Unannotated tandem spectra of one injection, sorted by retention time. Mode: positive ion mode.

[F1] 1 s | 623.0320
# m/z;intensidad
103.003;5
163.122;5
208.968;8
265.950;7
267.948;6
274.922;5
285.954;7
287.944;6
289.941;5
290.931;7
291.948;6
329.965;6
331.366;5
331.958;12
333.943;6
351.963;8
353.957;6
354.940;9
373.966;10
391.980;10
393.969;11
394.977;7
395.967;8
413.974;17
415.975;23
416.965;6
455.989;23
457.980;6
475.990;22
477.988;37
495.999;6
540.006;100
541.010;10
558.018;42
559.022;12
623.033;77

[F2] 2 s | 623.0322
# m/z;intensidad
125.988;5
186.962;5
204.975;6
206.967;7
245.938;9
246.919;6
248.914;5
268.954;5
269.935;9
290.935;7
291.939;8
329.959;10
331.952;18
332.341;5
332.943;6
333.948;9
349.958;6
351.965;8
353.956;5
371.965;5
393.971;24
394.976;7
395.969;6
411.984;8
413.978;10
415.971;14
455.987;24
457.981;8
476.000;9
476.990;5
477.990;47
478.991;9
540.007;100
541.005;12
558.016;31
623.031;90

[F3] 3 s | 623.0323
# m/z;intensidad
204.976;10
248.980;7
269.938;7
269.994;8
289.943;7
290.923;8
292.916;11
305.110;5
329.957;5
331.955;12
349.965;8
351.961;7
352.027;7
353.953;9
391.974;5
393.443;5
393.971;16
411.989;7
413.976;6
415.973;11
433.982;5
453.166;5
455.985;14
475.997;18
477.001;6
477.991;37
478.985;7
519.989;5
540.006;83
541.010;12
558.016;34
559.016;9
560.013;5
602.013;10
620.723;5
623.033;100

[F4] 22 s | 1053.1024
# m/z;intensidad
132.104;12
150.058;5
190.016;4
220.039;5
242.041;5
781.231;4
921.917;6
922.009;100
922.146;7
923.010;22
924.016;7

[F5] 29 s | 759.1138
# m/z;intensidad
121.064;36
122.070;12
138.091;37
174.902;7
204.042;6
226.033;8
606.383;7
622.027;100
623.030;18
624.034;4

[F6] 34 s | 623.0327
# m/z;intensidad
185.947;7
204.974;4
208.964;5
210.050;4
246.918;9
248.981;4
269.934;7
270.985;4
274.931;4
287.945;4
289.944;4
290.931;6
291.936;4
292.927;5
309.951;4
310.992;4
311.951;4
331.956;9
351.957;7
352.949;5
393.971;15
398.962;5
413.977;14
415.968;7
455.991;11
458.969;5
475.992;15
477.991;29
478.098;5
478.976;8
540.006;94
541.014;14
558.016;39
559.026;6
602.030;6
623.030;100

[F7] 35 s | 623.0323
# m/z;intensidad
125.989;11
186.964;8
226.969;6
245.938;6
248.979;6
269.933;7
274.932;6
289.944;10
291.939;6
292.925;6
311.945;9
349.961;8
351.964;15
352.938;6
353.957;6
373.965;7
374.016;6
393.973;19
411.979;8
413.977;16
415.977;11
435.974;7
455.988;28
457.986;7
475.993;23
476.987;8
477.992;44
495.998;6
520.008;6
540.006;100
541.007;19
555.888;6
558.019;37
559.023;8
561.013;6
623.032;97

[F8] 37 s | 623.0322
# m/z;intensidad
107.106;4
204.972;5
246.926;6
248.978;4
267.941;5
267.984;4
269.933;8
289.948;5
329.962;5
330.011;4
331.954;19
333.952;5
351.961;7
353.956;8
354.939;6
371.963;4
373.969;5
393.968;20
394.973;5
413.976;11
415.971;12
416.961;7
455.988;20
456.997;7
457.984;7
475.910;5
475.992;12
477.992;43
478.994;8
540.006;84
540.104;7
541.005;5
558.013;35
559.013;6
602.019;4
623.032;100

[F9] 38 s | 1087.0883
# m/z;intensidad
120.078;7
166.086;17
167.091;3
188.072;4
922.008;100
922.160;4
923.020;27
924.011;5

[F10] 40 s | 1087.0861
# m/z;intensidad
120.078;8
166.084;18
167.091;4
188.069;4
205.094;3
922.011;100
922.199;4
923.013;18
923.187;4
924.013;7
925.028;4

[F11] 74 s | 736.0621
# m/z;intensidad
115.031;24
162.982;8
267.018;7
278.966;13
358.907;7
370.921;10
398.815;10
402.958;8
450.828;7
452.874;7
479.033;8
482.895;5
504.746;7
506.051;13
512.804;7
549.028;10
588.710;5
588.836;9
635.081;9
640.805;9
644.012;100
644.074;12
645.010;6
646.033;11
648.673;8
649.544;5
671.100;8
697.504;10

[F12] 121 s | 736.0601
# m/z;intensidad
115.041;12
116.071;12
186.908;17
231.943;9
321.936;8
328.774;10
357.030;8
362.952;9
468.721;12
478.881;10
492.809;8
492.928;14
501.893;10
510.785;13
542.912;8
546.879;7
570.825;7
570.948;8
574.812;8
576.715;11
584.887;9
587.713;10
593.738;12
594.745;8
596.871;8
620.063;11
622.024;10
623.999;9
643.041;9
644.007;100
644.650;8
645.011;59
646.008;12
646.827;9
685.919;12
732.283;9

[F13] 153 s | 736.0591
# m/z;intensidad
115.034;26
116.841;9
175.031;13
265.053;12
267.906;12
356.283;7
382.014;11
405.100;7
424.831;13
432.920;9
478.916;6
481.106;7
526.958;13
550.781;9
569.994;9
588.826;11
590.820;8
592.759;10
592.934;8
605.972;14
620.830;6
622.029;6
623.024;8
628.930;7
643.001;15
644.012;100
645.017;14
645.998;10
673.946;7
720.544;7

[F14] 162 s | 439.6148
# m/z;intensidad
94.037;8
97.936;15
112.050;9
131.000;13
135.035;11
136.061;100
137.057;12
152.053;28
215.090;11
216.089;16
217.089;10
217.153;7
224.202;13
225.140;7
227.047;14
227.110;9
244.137;12
263.951;6
283.908;9
286.069;8
302.926;8
306.114;6
308.920;12
312.038;7
312.073;9
312.224;15
325.018;7
332.080;8
333.074;17
350.086;10
350.116;9
352.086;8
391.262;11
412.100;8
413.102;8
424.000;10

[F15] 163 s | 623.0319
# m/z;intensidad
123.995;5
125.989;8
136.059;9
167.956;4
208.977;4
212.922;5
247.937;4
254.927;4
267.945;4
269.934;7
270.930;4
287.944;8
289.940;10
290.933;5
329.960;8
331.951;18
333.949;4
351.959;7
353.949;4
393.971;8
395.982;6
411.987;4
413.976;6
415.977;11
455.988;19
457.984;9
475.995;17
477.987;25
478.988;5
486.055;4
495.993;4
540.007;69
541.010;6
558.014;25
577.398;4
623.031;100

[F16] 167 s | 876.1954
# m/z;intensidad
81.034;24
115.054;10
127.044;9
128.102;10
129.096;8
130.857;19
135.027;26
136.060;34
140.834;14
152.057;100
152.083;11
153.056;18
161.059;36
175.110;12
207.076;11
214.073;13
220.080;14
232.084;10
247.040;10
259.186;8
261.158;12
287.096;10
305.052;31
388.075;9
441.265;10
472.819;14
483.062;13
483.232;8
659.957;11
701.343;9
711.067;10
725.151;9
729.821;11
741.342;8
796.342;9
876.188;16

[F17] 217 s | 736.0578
# m/z;intensidad
115.037;20
187.131;6
191.075;6
227.173;6
237.045;6
244.131;8
270.106;6
274.693;7
298.208;15
315.690;6
347.150;7
351.135;6
378.989;10
427.195;8
431.226;6
437.690;6
446.118;6
453.945;6
455.221;7
479.973;7
548.857;7
572.038;8
584.282;6
584.965;7
586.827;7
588.827;7
644.011;100
644.096;5
645.016;12
645.135;5
646.017;12
646.984;6
649.156;7
676.663;6
678.246;7
718.305;6

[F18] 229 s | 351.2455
# m/z;intensidad
109.029;9
131.003;10
132.920;8
141.075;7
152.999;21
168.970;10
181.065;12
196.828;12
197.061;20
202.108;28
223.051;7
225.059;10
227.089;7
230.079;8
233.195;9
234.083;8
245.954;9
246.100;9
246.166;10
246.203;8
251.049;8
251.115;7
253.018;8
257.101;9
259.018;9
261.021;100
262.020;8
272.083;8
272.132;9
273.087;8
274.028;10
274.096;16
301.033;7
302.198;8
319.057;9
349.186;8

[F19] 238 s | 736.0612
# m/z;intensidad
115.034;7
132.103;7
157.135;9
211.105;8
212.135;8
213.122;17
229.151;13
237.118;9
297.008;8
309.284;7
327.204;7
346.188;7
360.268;7
398.930;7
456.974;7
471.432;11
497.782;9
501.314;8
502.922;9
513.263;8
516.994;7
553.710;8
578.937;7
581.192;9
593.050;16
612.876;7
622.034;7
643.399;8
644.011;100
644.999;16
651.334;9
654.870;9
681.138;7
683.838;9
687.305;7
731.729;6

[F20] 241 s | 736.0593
# m/z;intensidad
115.036;13
133.088;7
213.124;31
213.158;8
214.137;8
304.131;7
343.172;10
350.890;7
356.745;7
357.181;10
368.143;8
368.769;6
377.015;9
415.780;6
416.173;7
428.251;8
459.740;7
475.247;7
497.183;10
542.953;7
546.851;6
601.332;7
602.308;6
607.137;7
610.301;9
615.315;7
635.728;7
639.638;7
644.010;100
644.077;12
645.018;28
648.046;7
649.261;6
658.859;7
679.240;6
732.386;8

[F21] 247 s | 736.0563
# m/z;intensidad
115.035;12
116.072;19
144.068;11
159.105;11
213.121;23
213.141;14
244.136;9
283.259;11
300.165;11
316.163;10
325.405;10
341.198;10
353.194;12
409.187;14
417.253;11
437.794;11
528.205;9
530.286;11
531.348;9
542.379;10
549.886;10
556.661;9
558.271;9
608.926;11
612.921;9
617.985;10
621.766;10
644.011;100
644.134;17
644.261;11
645.016;36
647.778;9
671.316;15
698.287;11
729.402;12
732.403;14

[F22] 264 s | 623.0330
# m/z;intensidad
116.964;7
229.989;6
230.076;7
245.939;6
253.981;8
264.934;7
269.940;7
289.945;15
290.931;9
309.952;14
331.953;23
333.946;7
341.070;7
351.960;12
352.950;9
353.958;6
354.932;6
373.962;8
393.969;24
395.963;7
407.200;7
413.978;20
415.977;25
454.221;7
455.990;20
457.975;8
475.995;20
477.990;52
478.996;17
493.992;8
540.007;100
541.001;18
558.017;52
559.016;9
620.355;7
623.034;99

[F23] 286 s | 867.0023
# m/z;intensidad
228.989;13
241.068;11
244.286;10
245.141;9
254.177;8
290.948;9
302.166;13
308.212;12
334.381;9
342.183;9
376.224;13
440.268;10
473.273;100
474.182;9
474.274;23
525.313;9
534.248;9
549.705;8
573.354;11
601.406;10
622.709;8
630.731;14
644.010;11
645.731;8
675.795;10
678.780;9
709.717;9
737.138;11
739.969;10
744.784;9
753.767;9
764.436;9
775.119;12
805.410;9
847.947;9
865.331;9

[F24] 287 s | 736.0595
# m/z;intensidad
115.032;7
129.103;11
142.123;14
146.060;12
183.031;8
185.083;7
252.131;7
300.075;9
312.944;7
347.246;10
348.778;8
365.137;9
370.168;8
375.904;8
377.018;10
397.035;14
430.191;11
430.901;10
449.071;9
524.193;7
526.963;9
538.977;8
557.501;8
561.022;7
565.977;8
572.008;8
589.840;9
600.261;8
601.040;8
611.023;9
622.030;9
643.863;8
644.011;100
645.012;19
700.974;8
701.085;8

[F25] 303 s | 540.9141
# m/z;intensidad
153.000;35
154.996;4
181.064;6
182.073;4
200.955;11
202.952;14
209.056;6
210.068;36
211.069;5
227.066;4
254.101;3
274.032;7
299.105;4
300.112;4
332.232;3
352.947;67
353.950;13
354.945;62
355.946;10
378.027;3
379.033;100
380.038;28
381.032;84
382.035;24
442.929;4
444.930;13
445.927;7
446.923;3
450.457;3
458.946;3
459.951;4
460.952;6
461.948;4
462.955;3
538.915;17
540.914;46

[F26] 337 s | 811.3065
# m/z;intensidad
112.046;8
147.109;11
150.009;10
160.001;9
187.961;6
194.886;9
217.082;9
290.111;7
305.179;8
326.916;9
333.356;7
375.218;7
398.962;8
405.248;8
406.758;8
409.166;21
425.135;100
426.139;27
427.134;36
427.193;10
427.240;7
428.761;7
436.929;6
475.806;8
490.984;10
492.205;7
533.949;8
551.528;13
567.046;7
593.994;8
601.084;11
606.026;9
644.029;9
699.038;9
705.026;11
762.145;7

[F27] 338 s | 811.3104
# m/z;intensidad
80.947;6
133.065;8
158.914;8
169.018;7
188.960;6
200.918;9
233.147;8
286.042;9
293.170;6
312.821;6
319.004;6
333.193;7
391.171;7
409.159;6
411.160;8
424.938;7
425.138;100
425.206;9
426.138;30
427.141;17
428.133;7
441.478;6
505.135;7
586.807;7
614.625;6
640.910;6
668.476;7
676.022;7
678.945;7
691.041;7
700.995;6
719.963;6
720.827;8
721.035;7
737.089;6
773.011;6

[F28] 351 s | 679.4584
# m/z;intensidad
117.088;7
149.131;8
162.080;11
166.981;8
193.083;9
233.171;7
238.117;6
343.146;6
351.150;8
356.872;6
357.906;6
375.834;8
379.024;9
431.210;6
454.279;7
456.982;6
458.798;6
468.915;9
473.722;7
481.891;8
495.673;6
529.251;7
543.027;7
565.154;6
570.089;8
574.359;7
600.991;9
605.898;7
606.114;8
619.068;6
622.019;9
631.170;9
636.916;7
676.513;9
676.632;14
679.461;100

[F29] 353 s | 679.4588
# m/z;intensidad
112.054;12
116.914;9
162.072;10
164.932;12
175.133;12
229.073;11
239.998;11
272.158;12
291.219;7
295.158;14
308.134;8
329.123;10
332.899;8
333.193;10
348.993;10
350.923;16
352.873;7
365.098;11
367.144;8
412.701;8
413.356;9
424.901;9
432.879;9
436.954;10
451.800;10
476.348;9
517.944;9
518.985;8
532.999;8
542.907;11
578.831;10
589.125;8
622.029;14
645.346;9
676.507;10
679.460;100

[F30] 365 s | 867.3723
# m/z;intensidad
125.104;3
183.023;3
188.962;3
242.125;2
308.994;2
319.015;2
320.074;3
339.236;3
346.036;4
364.206;3
379.423;3
383.449;3
415.205;2
435.472;3
437.194;12
449.897;3
451.268;3
452.092;2
452.230;3
453.167;100
453.227;5
453.255;5
454.169;22
454.289;5
455.171;12
457.225;3
569.847;3
605.552;4
622.079;2
622.843;3
682.836;3
698.009;3
698.854;2
710.951;4
755.006;2
836.673;2

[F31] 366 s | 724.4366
# m/z;intensidad
122.893;5
131.007;6
189.012;6
198.085;9
247.109;6
309.133;7
309.214;5
310.183;6
314.208;5
324.864;5
391.903;6
397.086;8
415.208;5
435.140;6
437.191;100
438.198;32
439.201;7
440.835;5
444.742;8
483.197;5
498.123;12
502.944;6
515.179;7
529.028;5
542.500;7
549.085;6
588.017;6
591.492;5
593.113;7
595.090;5
599.121;5
633.109;7
634.115;5
637.001;5
644.993;7
721.518;5

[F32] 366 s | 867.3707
# m/z;intensidad
131.004;3
137.054;3
166.981;3
167.109;4
176.084;3
179.869;5
181.014;3
189.085;5
190.839;4
206.781;4
241.071;3
281.142;3
375.437;3
394.319;3
403.230;3
419.457;3
428.502;3
437.191;7
438.189;3
445.304;3
451.357;3
453.167;100
453.240;5
454.126;4
454.173;20
455.168;15
455.221;7
456.166;3
456.519;4
457.213;3
505.243;3
722.729;4
755.405;3
788.943;3
795.960;3
865.272;3

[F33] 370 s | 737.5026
# m/z;intensidad
115.032;8
155.029;11
157.123;8
175.128;8
184.076;21
232.846;10
267.116;7
292.221;10
301.213;7
310.232;9
325.100;7
339.222;11
391.163;9
417.099;9
437.195;36
438.189;25
438.247;8
466.220;9
492.240;7
509.469;8
520.907;9
528.927;7
553.467;7
559.079;8
565.513;7
590.067;8
621.152;7
643.127;10
644.006;37
654.052;8
679.282;10
685.029;7
708.361;7
721.003;8
722.590;8
737.501;100

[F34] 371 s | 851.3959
# m/z;intensidad
151.009;14
158.907;9
192.885;12
208.922;10
218.905;13
227.104;17
228.980;10
236.941;16
253.312;14
268.068;12
278.292;10
311.002;10
354.690;11
390.849;14
397.237;11
397.368;10
416.214;17
437.193;100
437.309;11
438.202;44
439.201;14
461.045;11
478.872;10
599.185;11
603.333;11
608.774;11
619.761;9
628.930;11
629.987;12
664.059;10
671.147;12
713.067;10
729.182;10
762.908;10
807.995;47
809.020;20

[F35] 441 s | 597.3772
# m/z;intensidad
50.904;4
56.064;3
61.025;5
69.055;5
105.900;5
154.125;4
161.127;5
185.164;4
213.902;3
246.081;3
273.107;5
282.917;4
300.151;4
301.140;28
302.034;3
302.145;13
317.105;3
317.206;4
318.156;4
319.174;7
319.224;100
319.282;5
320.119;4
320.228;25
320.991;4
321.232;9
323.260;4
337.287;3
347.138;3
377.145;5
384.356;4
392.182;5
393.147;3
444.256;4
555.306;3
595.381;25

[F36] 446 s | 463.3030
# m/z;intensidad
96.076;8
104.103;13
111.038;11
139.070;10
151.128;8
164.932;11
172.949;10
174.035;10
179.093;10
198.964;7
201.075;9
208.956;9
213.094;9
240.904;9
259.167;9
289.698;8
292.071;9
296.970;17
297.083;14
317.029;6
319.234;7
320.974;15
334.838;10
338.160;10
343.198;7
353.188;11
371.775;12
377.194;10
391.210;5
399.323;9
404.184;8
412.281;6
418.297;7
437.215;8
463.302;100

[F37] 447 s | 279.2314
# m/z;intensidad
54.934;16
97.131;13
121.028;41
125.093;10
136.933;13
149.022;100
150.002;10
151.026;9
186.943;9
190.049;14
191.144;7
201.044;8

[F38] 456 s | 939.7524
# m/z;intensidad
84.944;5
186.080;6
265.332;5
323.096;5
323.197;6
323.259;6
336.821;6
341.150;5
341.204;23
342.205;7
343.217;5
345.238;29
357.235;11
358.242;6
375.241;11
388.208;6
481.294;6
505.064;5
513.286;6
530.675;6
532.375;5
635.036;6
636.465;6
638.919;7
639.080;8
639.485;100
640.493;26
640.624;7
641.491;16
643.046;5
643.473;6
644.025;5
645.503;5
663.654;6
777.954;5
844.020;8

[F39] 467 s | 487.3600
# m/z;intensidad
113.058;7
121.106;14
144.089;12
147.109;5
168.141;7
181.001;8
184.078;7
193.009;8
206.984;8
265.102;8
278.196;8
287.099;7
294.096;8
296.912;5
299.149;5
299.277;10
316.191;7
321.237;7
333.295;8
341.190;13
343.217;8
344.193;9
344.226;7
355.215;6
361.057;5
371.146;7
372.182;7
399.165;7
409.288;6
412.742;5
429.292;6
439.292;8
444.348;6
472.369;9
485.345;7
487.362;100

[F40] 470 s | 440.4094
# m/z;intensidad
84.078;35
85.094;38
102.089;90
111.040;37
114.096;47
123.116;45
126.979;47
132.996;27
133.081;44
133.097;24
166.162;27
191.116;27
195.094;20
195.139;30
199.919;44
220.213;19
242.292;39
257.120;29
277.140;28
281.969;21
282.988;20
283.261;96
283.952;29
284.257;43
286.285;24
286.890;18
296.929;34
303.231;26
311.988;28
339.094;44
340.317;100
340.372;27
341.199;33
341.323;69
424.336;24
438.306;35

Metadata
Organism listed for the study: Homo sapiens
Mass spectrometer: maXis
Preparation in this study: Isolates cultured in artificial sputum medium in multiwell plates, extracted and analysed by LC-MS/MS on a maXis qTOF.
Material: culture
Medium: artificial sputum medium
Study: CF Strains ASM Media
Keywords: Cystic Fibrosis, isolates, pathogen
